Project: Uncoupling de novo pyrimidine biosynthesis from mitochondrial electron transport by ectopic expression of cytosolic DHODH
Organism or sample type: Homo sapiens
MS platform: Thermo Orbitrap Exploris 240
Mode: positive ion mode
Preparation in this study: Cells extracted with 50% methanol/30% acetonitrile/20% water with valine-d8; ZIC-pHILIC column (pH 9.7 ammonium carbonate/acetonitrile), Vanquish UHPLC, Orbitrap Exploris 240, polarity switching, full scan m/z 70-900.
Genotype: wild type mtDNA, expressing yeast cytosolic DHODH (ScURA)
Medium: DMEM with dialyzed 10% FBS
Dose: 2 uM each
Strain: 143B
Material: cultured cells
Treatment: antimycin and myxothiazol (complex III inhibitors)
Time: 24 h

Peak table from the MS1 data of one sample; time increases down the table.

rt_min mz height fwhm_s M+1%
14.60 234.930 2.9e5 13 -
14.60 837.717 2.8e5 14 -
14.60 616.816 2.8e5 16 -
14.60 340.864 2.3e5 6 -
14.60 147.169 1.9e5 93 -
14.60 226.905 1.8e5 19 -
14.60 67.874 1.2e5 11 -
14.60 79.725 1.1e5 20 -
14.62 169.949 7.7e5 22 -
14.62 613.340 4.3e5 12 -
14.62 359.896 4.0e5 19 -
14.62 234.907 3.8e5 7 -
14.62 624.832 2.6e5 18 -
14.62 675.841 2.4e5 19 -
14.62 846.749 2.3e5 16 -
14.62 128.960 2.2e5 8 -
14.62 128.943 1.3e5 14 -
14.62 432.838 1.3e5 6 -
14.63 560.810 2.2e5 7 -
14.65 234.077 8.5e5 32 -
14.65 819.790 3.9e5 7 -
14.65 538.828 2.3e5 7 -
14.65 268.893 1.4e5 6 -
14.65 209.973 1.3e5 9 -
14.65 382.905 1.1e5 6 -
14.67 128.959 3.3e5 23 -
14.67 620.825 2.8e5 7 -
14.67 830.781 2.7e5 7 -
14.67 850.791 2.7e5 6 -
14.67 757.790 2.4e5 7 -
14.67 861.782 2.2e5 4 -
14.67 547.834 1.9e5 7 -
14.67 609.835 1.8e5 5 -
14.67 799.781 1.8e5 4 -
14.67 810.773 1.6e5 6 -
14.67 516.846 1.5e5 10 -
14.67 304.891 1.1e5 12 -
14.68 735.808 3.9e5 6 -
14.68 777.799 3.4e5 6 -
14.68 746.799 3.4e5 6 -
14.68 682.826 3.3e5 4 -
14.68 651.826 3.1e5 8 -
14.68 838.769 2.9e5 6 -
14.68 788.790 2.7e5 7 -
14.68 808.800 2.4e5 6 -
14.68 245.099 1.3e5 10 -
14.68 171.063 1.2e5 7 -
14.68 820.732 1.2e5 7 -
14.70 674.749 3.4e5 8 -
14.70 693.817 3.1e5 6 -
14.70 673.808 3.0e5 6 -
14.70 715.799 3.0e5 6 -
14.70 631.816 2.9e5 6 -
14.70 704.808 2.7e5 7 -
14.70 589.825 2.2e5 7 -
14.70 766.809 2.2e5 7 -
14.70 724.817 2.1e5 7 -
14.70 611.807 1.8e5 5 -
14.70 794.804 1.7e5 7 -
14.70 640.834 1.2e5 7 -
14.70 494.864 1.2e5 6 -
14.70 785.786 9.9e4 6 -
14.70 350.290 9.3e4 14 -
14.71 670.804 1.0e6 7 -
14.71 608.803 8.2e5 7 -
14.71 546.803 7.6e5 7 -
14.71 608.778 6.5e5 7 -
14.71 732.804 5.2e5 7 -
14.71 374.867 4.9e5 8 -
14.71 652.767 4.8e5 7 -
14.71 714.768 4.4e5 8 -
14.71 816.786 3.9e5 7 -
14.71 626.840 3.7e5 8 -
14.71 754.786 3.4e5 7 -
14.71 662.816 2.5e5 8 -
14.71 642.811 2.1e5 11 -
14.71 798.750 1.8e5 7 -
14.71 714.741 1.5e5 7 -
14.71 758.731 1.4e5 5 -
14.71 504.811 1.2e5 6 -
14.71 639.803 1.0e5 6 -
14.73 524.821 1.1e6 8 -
14.73 542.857 1.1e6 7 -
14.73 480.857 1.0e6 8 -
14.73 586.821 9.5e5 7 -
14.73 564.839 8.5e5 7 -
14.73 648.822 8.1e5 7 -
14.73 630.785 6.0e5 7 -
14.73 692.785 5.7e5 7 -
14.73 436.841 4.0e5 8 -
14.73 710.822 3.7e5 6 -
14.73 736.750 2.2e5 9 -
14.73 776.768 1.9e5 4 -
14.73 743.795 1.7e5 4 -
14.73 701.803 1.7e5 6 -
14.73 712.794 1.6e5 4 -
14.73 600.816 1.5e5 7 -
14.73 261.121 1.0e5 8 -
14.74 312.892 6.3e5 9 -
14.74 330.877 5.9e5 8 -
14.74 624.752 2.1e5 7 -
14.74 342.847 1.7e5 9 -
14.74 270.900 1.2e5 7 -
14.74 228.007 1.2e5 7 -
14.74 408.819 9.0e4 8 -
14.76 171.113 8.2e5 10 -
14.76 584.759 5.7e5 7 -
14.76 518.787 5.6e5 7 -
14.76 176.971 5.3e5 7 -
14.76 664.796 4.8e5 7 -
14.76 686.777 4.8e5 7 -
14.76 540.795 4.8e5 7 -
14.76 562.777 3.5e5 7 -
14.76 708.759 2.8e5 6 -
14.76 748.778 2.7e5 7 -
14.76 646.759 2.7e5 7 -
14.76 668.741 2.4e5 6 -
14.76 480.792 1.9e5 7 -
14.76 770.760 1.8e5 7 -
14.76 690.723 1.6e5 5 -
14.76 228.910 1.5e5 9 -
14.76 452.815 1.3e5 7 -
14.76 458.810 1.3e5 7 -
14.76 520.785 1.0e5 4 -
14.76 470.820 8.6e4 5 -
14.76 640.726 7.4e4 8 -
14.76 62.723 7.3e4 5 -
14.76 814.724 7.2e4 7 -
14.76 604.794 7.0e4 6 -
14.77 456.812 8.0e5 8 -
14.77 518.813 4.8e5 8 -
14.77 496.831 4.7e5 8 -
14.77 580.813 4.5e5 8 -
14.77 602.795 3.5e5 7 -
14.77 624.777 3.4e5 7 -
14.77 556.769 2.5e5 8 -
14.77 730.742 2.2e5 6 -
14.77 832.760 1.3e5 7 -
14.77 226.911 1.1e5 9 -
14.77 746.716 9.9e4 6 -
14.77 520.811 9.9e4 7 -
14.79 434.830 8.7e5 7 -
14.79 558.831 5.4e5 7 -
14.79 534.761 2.8e5 7 -
14.79 600.733 2.6e5 7 -
14.79 578.751 2.2e5 8 -
14.79 662.733 1.7e5 6 -
14.79 436.828 1.5e5 5 -
14.79 764.752 1.5e5 6 -
14.79 724.733 1.4e5 6 -
14.79 848.734 1.1e5 4 -
14.79 386.837 8.9e4 8 -
14.79 286.874 8.1e4 7 -
14.79 414.846 6.9e4 4 -
14.81 428.796 8.3e5 10 -
14.81 494.768 6.7e5 8 -
14.81 96.928 4.1e5 6 -
14.81 472.786 4.1e5 8 -
14.81 284.876 4.0e5 10 -
14.81 328.866 3.5e5 10 -
14.81 412.848 3.5e5 10 -
14.81 240.886 2.9e5 10 -
14.81 702.752 2.7e5 6 -
14.81 534.787 2.6e5 9 -
14.81 680.769 2.5e5 6 -
14.81 430.795 2.0e5 10 -
14.81 618.769 1.9e5 9 -
14.81 640.751 1.7e5 7 -
14.81 346.851 1.5e5 9 -
14.81 718.725 1.4e5 12 -
14.81 594.725 1.2e5 8 -
14.81 786.734 1.1e5 7 -
14.81 452.802 1.1e5 6 -
14.81 122.945 1.0e5 14 -
14.81 740.707 9.2e4 10 -
14.81 474.784 8.6e4 7 -
14.81 678.707 8.0e4 12 -
14.81 742.770 7.3e4 5 -
14.82 366.822 7.3e5 11 -
14.82 80.954 6.2e5 14 -
14.82 450.804 4.7e5 9 -
14.82 596.787 3.2e5 9 -
14.82 574.805 3.2e5 9 -
14.82 512.805 2.9e5 9 -
14.82 352.846 1.9e5 9 -
14.82 368.820 1.9e5 10 -
14.82 164.898 1.5e5 9 -
14.82 496.766 1.4e5 8 -
14.82 318.829 1.4e5 19 -
14.82 160.906 1.3e5 10 -
14.82 160.897 1.2e5 5 -
14.82 572.743 1.1e5 11 -
14.82 512.740 9.7e4 9 -
14.82 700.689 7.6e4 8 -
14.82 244.884 7.2e4 10 -
14.84 258.891 4.8e5 24 -
14.84 510.742 2.7e5 12 -
14.84 488.760 2.3e5 10 -
14.84 428.822 2.1e5 10 -
14.84 550.735 1.4e5 12 -
14.84 616.707 1.2e5 13 -
14.84 656.725 1.2e5 10 -
14.84 446.768 1.0e5 11 -
14.84 780.726 9.5e4 9 -
14.84 358.821 9.4e4 20 -
14.84 658.788 8.7e4 4 -
14.84 138.919 8.2e4 15 -
14.84 308.862 8.1e4 9 -
14.84 514.803 8.1e4 9 -
14.84 144.932 6.9e4 8 -
14.85 404.778 4.0e5 10 -
14.85 444.770 3.4e5 10 -
14.85 296.847 2.9e5 16 -
14.85 466.778 2.1e5 10 -
14.85 406.776 1.1e5 11 -
14.85 384.794 1.0e5 9 -
14.85 504.734 9.9e4 9 -
14.85 749.726 9.1e4 6 -
14.85 260.858 8.4e4 9 -
14.85 468.776 7.3e4 7 -
14.85 314.787 7.0e4 8 -
14.85 818.682 7.0e4 7 -
14.85 566.709 6.7e4 9 -
14.87 298.814 8.2e5 10 -
14.87 338.806 5.9e5 8 -
14.87 382.796 3.6e5 9 -
14.87 612.761 1.9e5 9 -
14.87 344.840 1.8e5 8 -
14.87 340.804 1.7e5 9 -
14.87 590.779 1.6e5 10 -
14.87 528.779 1.6e5 11 -
14.87 634.743 1.4e5 12 -
14.87 550.761 1.3e5 12 -
14.87 526.716 1.3e5 10 -
14.87 696.744 1.3e5 11 -
14.87 312.821 1.1e5 10 -
14.87 420.752 1.0e5 8 -
14.87 398.770 7.7e4 8 -
14.87 712.717 7.2e4 10 -
14.87 650.717 6.8e4 10 -
14.87 796.700 6.7e4 8 -
14.88 96.928 6.9e5 8 -
14.88 218.866 2.9e5 10 -
14.88 300.812 2.7e5 8 -
14.88 160.897 1.3e5 8 -
14.88 444.796 1.3e5 10 -
14.88 734.699 1.1e5 9 -
14.88 460.744 8.2e4 10 -
14.88 180.872 7.3e4 9 -
14.90 250.051 7.7e5 23 -
14.90 160.904 4.2e5 4 -
14.90 144.930 3.0e5 5 -
14.90 274.865 3.0e5 15 -
14.90 332.162 2.9e5 21 22
14.90 232.842 1.2e5 8 -
14.90 232.040 1.2e5 21 -
14.90 354.780 1.0e5 9 -
14.90 160.907 9.2e4 7 -
14.90 628.735 8.3e4 10 -
14.90 334.803 8.2e4 13 -
14.90 606.753 7.3e4 7 -
14.90 482.752 6.8e4 7 -
14.91 252.883 2.0e5 13 -
14.91 277.095 1.8e5 15 -
14.91 243.981 1.4e5 22 -
14.94 236.909 6.7e5 21 -
14.94 214.927 1.5e5 17 -
14.98 203.223 1.2e5 73 -
15.01 171.113 1.1e6 15 -
15.05 584.759 1.0e5 13 -
15.12 396.849 4.3e5 32 -
15.13 630.786 7.6e4 23 -
15.15 462.821 2.7e5 32 -
15.15 568.785 1.5e5 25 -
15.15 524.821 1.1e5 35 -
15.15 648.822 8.1e4 23 -
15.15 608.803 7.5e4 25 -
15.15 692.786 7.4e4 18 -
15.16 502.839 1.2e5 25 -
15.16 586.821 8.8e4 30 -
15.18 546.803 7.4e4 21 -
15.20 252.928 1.2e5 32 -
15.20 670.804 9.4e4 25 -
15.21 502.813 1.5e5 30 -
15.21 676.812 8.1e4 19 -
15.23 526.883 1.1e5 25 -
15.23 464.883 1.0e5 25 -
15.23 380.901 7.5e4 28 -
15.23 636.793 6.7e4 18 -
15.24 343.145 5.5e5 31 8
15.24 486.839 2.4e5 23 -
15.24 486.865 1.7e5 23 -
15.24 508.847 1.4e5 21 -
15.24 654.830 1.0e5 20 -
15.24 240.144 7.8e4 17 -
15.26 446.847 4.5e5 22 5
15.26 530.829 1.2e5 22 -
15.27 402.883 2.9e5 24 -
15.27 592.829 1.0e5 21 -
15.27 644.793 7.1e4 26 -
15.27 716.830 7.0e4 19 -
15.29 340.882 9.5e5 26 4
15.29 380.875 5.7e5 25 5
15.29 318.900 3.5e5 30 -
15.29 424.865 2.9e5 25 -
15.29 552.811 1.9e5 22 -
15.29 208.939 1.9e5 32 -
15.29 570.847 1.5e5 22 -
15.29 548.865 1.0e5 24 -
15.29 358.893 9.8e4 25 -
15.30 343.647 1.9e5 23 -
15.30 314.903 8.2e4 26 -
15.30 706.793 6.9e4 23 -
15.32 614.811 9.0e4 20 -
15.34 560.810 1.1e5 27 -
15.34 632.848 9.0e4 24 -
15.35 538.828 1.3e5 31 -
15.35 476.828 9.9e4 30 -
15.35 622.811 8.5e4 27 -
15.37 666.775 6.6e4 23 -
15.40 454.846 1.5e5 35 -
15.40 432.864 1.1e5 37 -
15.40 684.811 1.0e5 30 -
15.42 578.847 7.9e4 31 -
15.45 370.863 1.9e5 39 -
15.45 494.864 7.5e4 42 -
15.48 516.846 1.2e5 37 -
15.51 392.845 2.0e5 37 -
15.51 304.892 1.0e5 43 -
15.53 286.881 5.8e5 44 -
15.53 432.838 8.2e4 31 -
15.53 448.812 6.9e4 32 -
15.54 326.874 3.5e5 41 -
15.54 348.881 1.8e5 46 -
15.56 590.792 7.4e4 34 -
15.56 554.802 6.7e4 43 -
15.57 194.085 7.3e5 42 -
15.59 386.837 1.0e5 36 -
15.64 470.820 8.4e4 48 -
15.64 532.820 6.7e4 44 -
15.65 302.855 3.0e5 33 -
15.67 408.819 1.0e5 49 -
15.67 364.855 9.0e4 28 -
15.68 342.848 2.1e5 32 -
15.70 202.922 7.3e4 59 -
15.70 318.829 6.7e4 26 -
15.71 280.873 5.0e5 36 -
15.71 546.827 1.3e5 38 -
15.71 500.801 1.1e5 29 -
15.71 568.809 8.8e4 32 -
15.73 682.774 9.7e4 29 -
15.73 274.865 7.2e4 34 -
15.75 322.890 6.8e4 44 -
15.75 282.910 6.8e4 43 -
15.76 264.899 9.9e5 52 -
15.76 478.819 2.5e5 29 -
15.78 484.827 1.9e5 35 -
15.78 296.847 1.0e5 30 -
15.79 258.891 4.9e5 39 -
15.79 462.845 4.2e5 35 -
15.79 562.801 9.0e4 31 -
15.84 456.837 2.6e5 33 -
15.84 676.766 7.9e4 25 -
15.89 638.810 2.0e5 34 -
15.90 194.085 1.0e6 18 -
15.90 660.792 1.5e5 28 -
15.92 654.785 9.6e4 27 -
15.93 418.881 7.7e5 51 -
15.93 440.863 5.5e5 39 -
15.95 236.909 4.5e5 43 -
16.00 434.855 2.8e5 37 -
16.00 632.802 1.1e5 27 -
16.00 792.793 8.4e4 43 -
16.00 336.275 7.0e4 494 -
16.03 412.873 2.8e5 41 -
16.03 616.827 2.6e5 40 -
16.03 610.821 1.1e5 31 -
16.09 594.845 3.7e5 68 -
16.10 104.071 8.4e5 72 -
16.10 212.099 1.5e5 7 -
16.12 396.899 1.1e6 111 -
16.12 299.258 8.1e4 209 -
16.14 214.927 1.9e5 44 -
16.14 156.077 8.3e4 37 -
16.17 390.891 1.2e5 56 -
16.18 588.839 1.1e5 29 -
16.23 176.974 1.5e5 5 -
16.23 418.869 8.5e4 93 -
16.25 280.914 8.5e4 129 -
16.26 283.175 8.1e4 491 -
16.26 176.967 7.5e4 40 -
16.28 271.227 1.5e5 190 -
16.28 420.857 1.2e5 106 -
16.29 238.129 8.6e4 494 -
16.29 212.089 7.5e4 35 -
16.32 770.811 1.2e5 74 -
16.32 279.960 8.4e4 98 -
16.34 104.071 9.2e5 11 -
16.34 257.948 1.1e5 106 -
16.35 158.961 1.3e5 101 -
